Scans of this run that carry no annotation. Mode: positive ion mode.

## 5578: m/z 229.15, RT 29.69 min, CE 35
**main peaks, 25-100%** 115.91
**other peaks, 0-25%** 69.92 86.05 183.19 200.95 211.11

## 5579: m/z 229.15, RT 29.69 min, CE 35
**main peaks, 25-100%** 85.91 184.97 213.10
**other peaks, 0-25%** 69.10 116.11 117.92 132.01 213.95

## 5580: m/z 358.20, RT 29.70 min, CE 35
**main peaks, 25-100%** 211.02 245.18
**other peaks, 0-25%** 148.00 182.96 340.32 346.25 348.72 351.72

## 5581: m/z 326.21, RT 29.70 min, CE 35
**main peaks, 25-100%** 211.05 213.08
**other peaks, 0-25%** 126.14 183.12 198.84 233.16 270.13 315.02 316.74

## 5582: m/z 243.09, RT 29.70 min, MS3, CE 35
**main peaks, 25-100%** 197.10 224.97
**other peaks, 0-25%** 132.05 198.32

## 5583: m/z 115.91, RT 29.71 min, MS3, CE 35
**main peaks, 25-100%** 69.95

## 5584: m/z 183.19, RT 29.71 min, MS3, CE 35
**main peaks, 25-100%** 69.89

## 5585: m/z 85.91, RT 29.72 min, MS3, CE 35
**main peaks, 25-100%** 68.94

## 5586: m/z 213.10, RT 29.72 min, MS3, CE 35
**main peaks, 25-100%** 185.12

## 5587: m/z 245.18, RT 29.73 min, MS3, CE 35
**main peaks, 25-100%** 147.94 227.13
**other peaks, 0-25%** 70.01 88.44 116.07 158.02 199.16 218.91

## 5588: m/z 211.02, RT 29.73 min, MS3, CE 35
**main peaks, 25-100%** 183.02
**other peaks, 0-25%** 97.98 126.11 137.85 167.13

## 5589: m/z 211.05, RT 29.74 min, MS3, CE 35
**main peaks, 25-100%** 183.07
**other peaks, 0-25%** 98.12 125.92 143.06 154.74

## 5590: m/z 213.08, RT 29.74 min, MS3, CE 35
**main peaks, 25-100%** 115.88
**other peaks, 0-25%** 69.98 80.21

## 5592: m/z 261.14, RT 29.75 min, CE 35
**main peaks, 25-100%** 243.08

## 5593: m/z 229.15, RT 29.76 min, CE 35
**main peaks, 25-100%** 86.02 185.05 213.01
**other peaks, 0-25%** 68.85 115.92 117.09 118.07 189.87 202.75

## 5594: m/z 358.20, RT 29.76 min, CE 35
**main peaks, 25-100%** 211.00 245.12
**other peaks, 0-25%** 148.03 183.13 340.19 347.23

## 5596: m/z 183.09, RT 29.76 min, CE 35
**main peaks, 25-100%** 146.84 164.89
**other peaks, 0-25%** 110.93 128.97 141.83 154.99

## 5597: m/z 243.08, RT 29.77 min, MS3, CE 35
**main peaks, 25-100%** 197.01 224.98
**other peaks, 0-25%** 132.05

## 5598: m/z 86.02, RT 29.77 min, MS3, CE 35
**main peaks, 25-100%** 69.01

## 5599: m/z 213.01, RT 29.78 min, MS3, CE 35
**main peaks, 25-100%** 185.08
**other peaks, 0-25%** 119.50

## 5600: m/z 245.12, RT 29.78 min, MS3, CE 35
**main peaks, 25-100%** 129.95 148.08 227.11
**other peaks, 0-25%** 69.94 118.71 183.09 199.06

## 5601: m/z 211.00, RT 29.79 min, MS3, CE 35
**main peaks, 25-100%** 182.99
**other peaks, 0-25%** 126.00 127.94 155.03 167.09

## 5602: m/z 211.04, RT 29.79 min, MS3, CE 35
**main peaks, 25-100%** 183.04
**other peaks, 0-25%** 70.18 98.09 125.76 142.91 154.99 167.17 197.48

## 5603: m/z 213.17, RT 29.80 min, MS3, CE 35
**main peaks, 25-100%** 116.01
**other peaks, 0-25%** 69.84

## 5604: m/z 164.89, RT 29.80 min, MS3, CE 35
**main peaks, 25-100%** 128.92 146.90
**other peaks, 0-25%** 84.87 90.82

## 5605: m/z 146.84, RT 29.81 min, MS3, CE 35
**main peaks, 25-100%** 68.76 111.15

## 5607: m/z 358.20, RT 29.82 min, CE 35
**main peaks, 25-100%** 211.02 245.09
**other peaks, 0-25%** 147.89 183.10 339.51 340.31 341.53 345.86

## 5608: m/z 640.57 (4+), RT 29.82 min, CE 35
**main peaks, 25-100%** 437.51 606.81 612.65 632.39 742.85 782.65 844.14 1850.53 1924.50 1935.08 1959.39 1971.59 1974.41 1978.05 1979.86 1992.52 1993.99 1998.55

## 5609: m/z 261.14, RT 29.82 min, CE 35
**main peaks, 25-100%** 244.09

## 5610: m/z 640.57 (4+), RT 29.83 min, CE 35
**main peaks, 25-100%** 1937.85 1940.46 1955.66 1977.39 1980.87 1996.39 1997.35
**other peaks, 0-25%** 782.49 1897.96 1931.76 1933.02 1948.41 1957.42 1966.89 1972.27 1988.84 1989.90 1991.85

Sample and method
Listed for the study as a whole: food metagenome, blank sample
Instrument: LTQ-FT (Thermo Fisher Scientific)
This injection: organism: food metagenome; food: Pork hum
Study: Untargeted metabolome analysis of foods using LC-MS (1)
